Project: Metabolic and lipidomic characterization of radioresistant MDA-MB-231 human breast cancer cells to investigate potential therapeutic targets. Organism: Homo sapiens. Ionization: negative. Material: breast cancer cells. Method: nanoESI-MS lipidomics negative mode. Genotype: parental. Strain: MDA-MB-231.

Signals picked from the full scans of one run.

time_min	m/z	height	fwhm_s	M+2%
1.64	607.3	2.9e3	4	-
1.64	818.1	2.8e3	2	-
1.64	806.8	2.6e3	1	-
1.64	838.6	2.4e3	4	-
1.64	834.3	4.1e3	4	-
1.64	508.8	3.5e3	3	-
1.64	1064.5	2.9e3	14	-
1.64	776.6	2.9e3	8	-
1.64	634.9	2.5e3	3	-
1.64	1014.6	2.5e3	9	-
1.64	588.0	3.8e3	10	-
1.64	598.1	3.4e3	5	-
1.64	1040.6	2.9e3	11	-
1.64	865.6	2.7e3	2	-
1.65	595.6	3.8e3	2	-
1.65	577.3	2.9e3	4	-
1.65	1035.3	2.5e3	2	-
1.65	623.0	2.4e3	1	-
1.65	790.5	4.7e3	7	-
1.65	556.8	3.5e3	7	-
1.65	552.2	3.3e3	6	-
1.65	889.9	2.3e3	2	-
1.65	507.0	2.3e3	10	-
1.65	1070.0	2.2e3	5	-
1.65	845.4	2.2e3	6	-
1.65	580.2	3.7e3	6	-
1.65	607.1	3.7e3	13	-
1.65	1064.9	2.6e3	7	-
1.65	538.1	4.5e3	10	-
1.65	538.3	4.4e3	10	-
1.65	835.9	4.4e3	3	-
1.65	758.1	3.8e3	7	-
1.65	722.5	3.2e3	6	-
1.65	508.4	3.2e3	7	-
1.65	774.6	2.9e3	2	-
1.65	615.4	2.8e3	3	-
1.65	631.8	2.8e3	6	-
1.65	750.5	2.4e3	5	-
1.65	567.0	5.5e3	4	-
1.65	587.4	5.0e3	3	-
1.65	582.3	4.7e3	6	-
1.65	716.6	2.3e3	5	-
1.66	1038.2	2.7e3	27	-
1.66	1038.1	2.5e3	9	-
1.66	533.8	2.2e3	4	-
1.66	887.6	5.7e3	3	-
1.66	592.3	4.8e3	2	-
1.66	864.6	3.4e3	7	-
1.66	810.6	3.1e3	11	-
1.66	746.6	2.6e3	5	-
1.66	631.0	2.5e3	2	-
1.66	644.1	2.3e3	7	-
1.66	612.3	4.6e3	5	-
1.66	639.9	3.5e3	5	-
1.66	590.4	3.2e3	2	-
1.66	1066.9	2.8e3	15	-
1.66	807.5	5.6e3	6	-
1.66	835.5	5.5e3	3	-
1.66	611.8	4.6e3	17	-
1.66	630.8	3.1e3	3	-
1.66	512.3	2.3e3	2	-
1.66	612.3	4.9e3	12	-
1.66	809.2	3.6e3	4	-
1.66	559.6	3.4e3	3	-
1.66	581.1	2.9e3	4	-
1.66	533.1	2.9e3	3	-
1.66	766.7	2.3e3	2	-
1.67	578.1	5.7e3	9	-
1.67	618.1	3.4e3	9	-
1.67	762.4	2.8e3	9	-
1.67	589.4	2.6e3	3	-
1.67	745.6	2.3e3	8	-
1.67	626.2	3.0e3	8	-
1.67	556.2	2.5e3	5	-
1.67	805.5	4.0e3	7	-
1.67	577.6	3.6e3	7	-
1.67	510.2	2.8e3	9	-
1.67	810.8	2.5e3	1	-
1.67	588.4	2.2e3	1	-
1.67	818.4	4.4e3	8	-
1.67	534.3	3.7e3	5	-
1.67	568.6	3.7e3	1	-
1.67	806.5	3.6e3	3	-
1.67	577.1	2.7e3	6	-
1.67	911.6	2.6e3	9	-
1.67	838.4	2.6e3	9	-
1.67	569.0	2.6e3	6	-
1.67	1091.5	2.5e3	6	-
1.67	1061.4	2.3e3	8	-
1.67	622.1	2.3e3	9	-
1.67	599.4	2.2e3	3	-
1.67	791.6	2.2e3	3	-
1.68	550.1	4.3e3	9	-
1.68	613.9	4.0e3	9	-
1.68	789.7	4.0e3	2	-
1.68	775.6	2.8e3	7	-
1.68	762.3	2.4e3	3	-
1.68	581.5	2.2e3	6	-
1.68	609.0	5.7e3	20	-
1.68	597.3	3.3e3	3	-
1.68	539.2	5.5e3	6	-
1.68	582.9	5.1e3	5	-
1.68	590.2	4.1e3	7	-
1.68	552.1	3.3e3	5	-
1.68	1065.5	3.1e3	8	-
1.68	551.2	3.0e3	10	-
1.68	913.6	3.0e3	1	-
1.68	873.7	2.6e3	1	-
1.68	746.6	2.3e3	3	-
1.68	805.5	3.4e3	7	-
1.68	832.3	2.9e3	10	-
1.68	791.5	2.4e3	5	-
1.68	861.7	3.6e3	1	-
1.68	593.1	3.2e3	7	-
1.68	589.6	3.1e3	5	-
1.69	583.7	4.5e3	7	-
1.69	613.0	3.9e3	10	-
1.69	761.7	3.7e3	2	-
1.69	833.6	3.1e3	6	-
1.69	642.1	2.6e3	10	-
1.69	553.1	2.3e3	8	-
1.69	748.6	4.8e3	3	-
1.69	539.1	4.5e3	3	-
1.69	836.5	3.8e3	6	-
1.69	719.6	3.2e3	6	-
1.69	630.2	2.5e3	2	-
1.69	1069.5	2.4e3	14	-
1.69	608.8	5.8e3	10	-
1.69	593.2	3.9e3	7	-
1.69	611.5	3.8e3	3	-
1.69	806.7	3.1e3	1	-
1.69	641.4	2.8e3	2	-
1.69	861.2	2.6e3	1	-
1.69	1060.2	2.4e3	8	-
1.69	580.3	4.0e3	4	-
1.69	511.3	3.7e3	7	-
1.69	606.3	3.1e3	7	-
1.69	626.4	2.4e3	5	-
1.69	581.8	3.3e3	2	-
1.69	1064.5	2.8e3	4	-
1.69	718.3	2.6e3	1	-
1.69	804.6	2.4e3	4	-
1.70	808.6	4.7e3	11	-
1.70	567.8	3.9e3	2	-
1.70	750.7	3.7e3	2	-
1.70	630.9	3.4e3	4	-
1.70	615.2	3.4e3	13	-
1.70	1067.3	2.6e3	3	-
1.70	888.3	2.4e3	2	-
1.70	569.2	2.4e3	2	-
1.70	831.0	2.3e3	5	-
1.70	595.3	5.2e3	4	-
1.70	640.3	3.4e3	6	-
1.70	812.4	2.3e3	10	-
1.70	559.1	5.5e3	8	-
1.70	537.8	4.6e3	3	-
1.70	818.6	4.2e3	2	-
1.70	624.2	3.4e3	2	-
1.70	722.5	2.6e3	7	-
1.70	792.5	2.4e3	7	-
1.70	1042.7	2.4e3	6	-
1.70	764.6	2.3e3	3	-
1.70	1063.5	2.2e3	4	-
1.70	592.1	5.4e3	8	-
1.70	861.5	4.8e3	2	-
1.70	617.1	3.0e3	3	-
1.70	1040.5	3.0e3	9	-
1.70	758.8	2.8e3	2	-
1.70	614.5	2.6e3	2	-
1.70	642.2	2.6e3	4	-
1.70	508.5	2.4e3	4	-
1.70	783.1	2.4e3	9	-
1.71	787.5	5.7e3	2	-
1.71	888.6	3.8e3	5	-
1.71	844.5	2.5e3	6	-
1.71	1014.3	2.3e3	2	-
1.71	886.7	5.6e3	8	-
1.71	509.3	4.8e3	3	-
1.71	588.0	4.2e3	7	-
1.71	552.1	3.4e3	11	-
1.71	567.5	2.7e3	2	-
1.71	1065.9	2.4e3	4	-
1.71	578.3	4.8e3	5	-
1.71	590.4	4.6e3	1	-
1.71	809.0	4.3e3	10	-
1.71	837.5	2.6e3	9	-
1.71	607.0	4.3e3	5	-
1.71	632.7	3.2e3	9	-
1.71	746.6	3.0e3	3	-
1.71	624.1	2.9e3	8	-
1.71	1040.7	2.5e3	3	-
1.71	818.1	2.4e3	2	-
1.71	557.6	2.4e3	2	-
1.71	835.7	5.1e3	1	-
1.71	581.0	2.7e3	6	-
1.72	863.8	5.2e3	1	-
1.72	582.7	5.2e3	17	-
1.72	718.6	4.9e3	7	-
1.72	805.9	3.2e3	5	-
1.72	862.6	2.7e3	7	-
